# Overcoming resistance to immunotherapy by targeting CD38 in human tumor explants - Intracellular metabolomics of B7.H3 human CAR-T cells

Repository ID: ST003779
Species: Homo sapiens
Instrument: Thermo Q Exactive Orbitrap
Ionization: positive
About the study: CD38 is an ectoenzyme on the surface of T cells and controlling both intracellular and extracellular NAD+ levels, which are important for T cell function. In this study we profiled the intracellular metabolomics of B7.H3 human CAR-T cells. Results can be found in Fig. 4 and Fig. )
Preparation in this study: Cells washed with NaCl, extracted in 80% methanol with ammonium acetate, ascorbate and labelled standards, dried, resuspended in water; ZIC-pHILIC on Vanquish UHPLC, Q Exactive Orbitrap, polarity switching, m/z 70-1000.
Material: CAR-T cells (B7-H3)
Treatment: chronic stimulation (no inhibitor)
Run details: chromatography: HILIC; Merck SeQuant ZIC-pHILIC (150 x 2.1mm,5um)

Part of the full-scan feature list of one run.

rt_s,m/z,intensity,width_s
197,257.114,7.6e5,27
197,188.129,2.6e5,96
198,196.108,1.5e6,21
198,248.077,5.8e5,15
198,128.118,5.2e5,9
198,153.114,4.3e5,9
198,284.124,3.2e5,34
199,173.056,2.9e5,15
200,140.071,2.2e6,11
200,207.124,1.9e6,28
200,166.107,9.2e5,22
200,126.103,7.2e5,9
200,256.130,4.5e5,26
200,253.129,2.3e5,34
200,333.120,2.2e5,30
202,340.114,8.8e5,155
202,255.098,5.3e5,23
202,166.156,3.0e5,20
202,154.087,3.0e5,23
202,214.119,2.5e5,22
202,259.093,2.3e5,39
204,185.056,6.4e5,15
204,212.056,4.5e5,16
204,217.071,4.2e5,20
204,325.103,3.9e5,16
204,208.128,2.4e5,28
205,187.108,1.4e6,16
205,226.071,2.4e5,22
206,194.093,1.5e6,28
206,205.082,1.5e6,37
206,255.034,5.1e5,13
206,303.071,3.8e5,15
206,330.082,3.2e5,14
206,275.088,2.6e5,22
207,430.100,7.5e5,9
207,325.129,6.6e5,9
207,230.115,4.5e5,18
207,271.064,4.2e5,12
207,429.103,4.1e5,8
207,309.099,3.6e5,8
207,474.190,3.2e5,7
208,239.067,1.8e6,23
208,272.061,1.6e6,13
208,245.077,5.7e5,15
208,127.050,4.6e5,9
208,256.082,2.8e5,19
208,291.088,2.4e5,9
209,301.103,2.2e6,32
209,88.076,1.7e6,28
209,343.131,7.8e5,13
209,277.016,5.8e5,13
209,254.064,5.3e5,18
209,312.119,3.0e5,23
209,221.104,2.7e5,27
212,207.074,1.7e6,13
212,126.103,1.1e6,7
212,274.092,7.3e5,19
212,127.081,3.3e5,8
213,261.048,9.1e5,21
213,273.072,6.4e5,21
213,242.114,6.0e5,23
213,314.135,5.7e5,30
213,295.054,3.5e5,19
214,144.066,1.3e6,13
214,289.103,8.4e5,18
214,142.050,7.9e5,28
214,153.114,6.8e5,13
214,310.104,5.3e5,41
214,87.092,5.2e5,18
214,150.103,4.7e5,45
214,244.079,4.1e5,12
214,144.077,3.7e5,16
214,186.090,3.7e5,14
214,178.109,3.4e5,29
214,204.124,3.1e5,41
214,120.068,2.6e5,12
215,150.066,8.2e5,15
215,128.071,7.4e5,15
215,256.093,5.8e5,25
215,128.084,4.8e5,20
215,285.108,4.7e5,40
215,363.130,3.1e5,46
215,224.053,3.1e5,15
216,127.050,1.1e6,9
216,342.140,4.2e5,22
216,200.103,3.9e5,33
216,206.066,3.4e5,23
216,177.027,2.4e5,9
218,139.050,1.7e6,11
218,119.082,1.4e6,15
218,182.045,1.3e6,12
218,169.050,1.0e6,15
218,128.118,5.1e5,12
218,127.082,4.7e5,16
218,166.050,4.1e5,19
218,113.067,3.9e5,12
218,99.092,3.0e5,11
218,113.075,2.5e5,11
219,227.055,6.1e5,16
219,114.068,4.0e5,12
